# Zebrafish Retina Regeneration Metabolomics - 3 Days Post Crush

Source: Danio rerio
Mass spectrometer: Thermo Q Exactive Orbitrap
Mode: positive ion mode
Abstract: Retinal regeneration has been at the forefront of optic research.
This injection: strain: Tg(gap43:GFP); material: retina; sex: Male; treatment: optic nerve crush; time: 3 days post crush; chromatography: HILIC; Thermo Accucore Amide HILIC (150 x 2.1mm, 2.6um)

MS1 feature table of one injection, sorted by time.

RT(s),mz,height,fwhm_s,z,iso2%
346,803.916,6.2e5,7,-,-
346,594.442,6.1e5,4,-,-
346,893.946,5.7e5,10,-,-
346,748.946,5.0e5,9,-,-
346,464.983,4.9e5,7,-,-
346,701.934,4.9e5,7,-,-
346,605.464,4.2e5,10,-,-
346,707.445,4.0e5,8,-,-
346,741.439,3.8e5,8,-,-
346,377.034,3.4e5,8,-,-
346,309.047,3.3e5,8,-,-
346,560.449,3.2e5,9,-,-
346,775.432,3.0e5,7,-,-
346,571.470,2.6e5,12,-,-
346,281.999,2.3e5,10,-,-
346,167.154,2.3e5,66,-,-
347,667.941,2.7e6,9,1,12
347,441.935,2.7e6,6,-,-
347,588.932,2.2e6,6,-,-
347,262.165,2.1e6,10,1,-
347,162.050,1.8e6,6,-,-
347,509.923,1.8e6,6,-,-
347,170.989,1.6e6,9,-,-
347,135.003,1.6e6,13,-,-
347,362.926,1.2e6,5,-,-
347,735.928,1.0e6,7,-,-
347,157.084,1.0e6,14,-,-
347,149.007,1.0e6,9,-,-
347,72.081,9.8e5,12,-,-
347,656.919,8.6e5,6,-,-
347,220.019,8.2e5,8,-,-
347,430.914,7.7e5,5,-,-
347,577.910,6.2e5,6,-,-
347,724.906,6.0e5,9,-,-
347,231.055,5.9e5,9,-,-
347,170.985,5.8e5,9,-,-
347,882.924,5.5e5,8,-,-
347,294.939,5.5e5,6,-,-
347,871.902,5.4e5,5,-,-
347,612.971,5.2e5,13,-,-
347,242.001,4.9e5,8,-,-
347,298.025,4.9e5,7,-,-
347,171.990,4.8e5,9,-,-
347,129.052,4.3e5,29,-,-
347,633.947,4.3e5,8,-,-
347,860.881,3.9e5,6,-,-
347,792.893,3.7e5,12,-,-
347,601.948,3.6e5,12,-,-
347,344.030,3.6e5,6,-,-
347,309.988,3.2e5,4,-,-
347,498.900,3.0e5,7,-,-
347,645.897,3.0e5,8,-,-
347,628.436,2.9e5,12,-,-
347,211.069,2.9e5,6,-,-
347,780.943,2.8e5,10,-,-
347,769.922,2.5e5,8,-,-
347,206.139,2.4e5,14,-,-
347,565.960,2.2e5,7,-,-
347,939.889,2.1e5,6,-,-
347,149.001,2.0e5,10,-,-
347,277.089,1.8e5,12,-,-
347,826.960,1.7e5,6,-,-
347,827.955,1.6e5,9,-,-
348,108.012,2.0e6,7,-,-
348,204.117,1.6e6,5,-,-
348,85.029,1.0e6,6,-,-
348,118.120,6.5e5,6,-,-
348,498.993,5.1e5,8,-,-
348,169.982,4.4e5,8,-,-
348,950.911,3.8e5,7,-,-
348,566.980,3.1e5,7,-,-
348,170.983,2.4e5,10,-,-
348,171.099,2.4e5,14,-,-
348,961.932,2.3e5,8,-,-
348,419.984,2.3e5,9,-,-
348,246.121,2.2e5,14,-,-
348,696.423,1.8e5,9,-,-
348,639.959,1.8e5,8,-,-
348,333.300,1.4e5,27,-,-
348,80.965,1.3e5,6,-,-
349,79.022,1.5e6,7,-,-
349,205.068,4.1e5,13,-,-
349,321.202,3.6e5,4,-,-
349,87.725,2.7e5,7,-,-
349,173.080,2.2e5,6,-,-
349,189.087,2.1e5,5,-,-
349,174.014,2.1e5,8,-,-
349,644.968,2.1e5,12,-,-
350,160.034,2.2e6,9,-,-
350,295.000,1.7e6,12,-,-
350,216.022,1.2e6,8,-,-
350,431.006,8.0e5,8,-,-
350,160.129,7.2e5,7,-,-
350,465.975,7.1e5,10,-,-
350,70.066,6.4e5,7,-,-
350,189.123,3.9e5,13,-,-
350,628.482,3.4e5,5,-,-
350,747.950,3.4e5,10,-,-
350,225.121,3.1e5,8,-,-
350,752.460,2.9e5,9,-,-
350,792.985,2.8e5,5,-,-
350,600.957,2.4e5,7,-,-
350,167.049,2.3e5,9,-,-
350,871.994,2.1e5,4,-,-
350,365.014,2.0e5,6,-,-
350,759.967,2.0e5,10,-,-
350,523.047,1.6e5,6,-,-
350,296.996,1.5e5,9,-,-
351,171.113,2.8e6,8,1,-
351,610.975,2.5e6,10,1,-
351,442.027,2.4e6,7,-,-
351,251.036,2.4e6,6,-,-
351,108.012,2.3e6,4,-,-
351,150.000,1.8e6,10,-,-
351,127.021,1.4e6,9,-,-
351,589.024,1.1e6,5,-,-
351,182.115,1.1e6,7,-,-
351,657.011,1.1e6,5,-,-
351,825.959,1.0e6,10,-,-
351,69.034,9.5e5,7,-,-
351,578.002,9.5e5,6,-,-
351,198.037,8.7e5,7,-,-
351,757.972,8.3e5,9,-,-
351,160.136,8.2e5,6,-,-
351,294.092,8.0e5,7,-,-
351,420.015,8.0e5,9,-,-
351,645.989,7.7e5,6,-,-
351,162.137,7.4e5,7,-,-
351,420.076,7.2e5,5,-,-
351,398.033,5.9e5,5,-,-
351,804.008,5.4e5,5,-,-
351,102.092,5.4e5,12,-,-
351,273.018,5.1e5,5,-,-
351,307.031,5.0e5,7,-,-
351,218.139,4.9e5,8,-,-
351,143.049,4.8e5,10,-,-
351,373.101,4.2e5,6,-,-
351,180.102,4.2e5,8,-,-
351,736.020,3.9e5,4,-,-
351,212.103,3.7e5,6,-,-
351,667.986,3.6e5,4,-,-
351,149.003,3.6e5,7,-,-
351,662.475,3.1e5,5,-,-
351,156.032,3.1e5,9,-,-
351,588.993,3.0e5,12,-,-
351,150.008,2.9e5,9,-,-
351,454.027,2.9e5,7,-,-
351,219.134,2.9e5,7,-,-
351,224.139,2.7e5,9,-,-
351,253.032,2.7e5,6,-,-
351,775.479,2.5e5,4,-,-
351,444.023,2.3e5,4,-,-
351,713.976,2.3e5,6,-,-
351,635.060,2.2e5,5,-,-
351,134.045,2.2e5,7,-,-
351,138.053,2.1e5,6,-,-
351,130.050,2.1e5,8,-,-
351,158.045,1.7e5,6,-,-
351,206.055,1.3e5,8,-,-
352,167.031,2.2e6,7,1,-
352,85.029,2.1e6,6,-,-
352,122.097,2.0e6,6,-,-
352,205.120,1.6e6,8,1,-
352,510.015,1.4e6,7,-,-
352,145.050,1.4e6,8,-,-
352,104.073,1.2e6,4,-,-
352,126.025,1.1e6,4,-,-
352,160.137,1.1e6,4,-,-
352,273.080,9.1e5,5,-,-
352,724.999,8.7e5,6,-,-
352,239.089,7.6e5,15,-,-
352,126.053,7.5e5,7,-,-
352,123.042,2.9e5,6,-,-
352,104.074,2.2e5,5,-,-
352,106.999,1.9e5,7,-,-
352,68.050,1.8e5,5,-,-
352,110.007,1.8e5,4,-,-
352,119.086,1.8e5,16,-,-
352,556.051,1.8e5,5,-,-
352,126.037,1.7e5,7,-,-
352,285.080,1.7e5,7,-,-
353,284.009,2.9e6,9,1,-
353,209.073,2.8e6,10,-,-
353,162.112,1.2e6,3,1,-
353,341.067,8.7e5,7,-,-
353,203.053,7.3e5,10,-,-
353,148.097,5.5e5,7,-,-
353,296.009,3.9e5,13,-,-
353,136.073,2.2e5,15,-,-
353,297.240,1.9e5,17,-,-
353,351.996,1.7e5,7,-,-
354,152.118,1.4e6,13,-,-
354,184.094,8.8e5,5,-,-
354,100.112,5.5e5,25,-,-
354,160.037,3.3e5,4,-,-
354,223.173,1.9e5,23,-,-
356,245.161,2.7e6,5,1,-
356,79.022,1.8e6,18,-,-
356,144.063,1.7e6,5,-,-
356,138.055,1.3e6,7,-,-
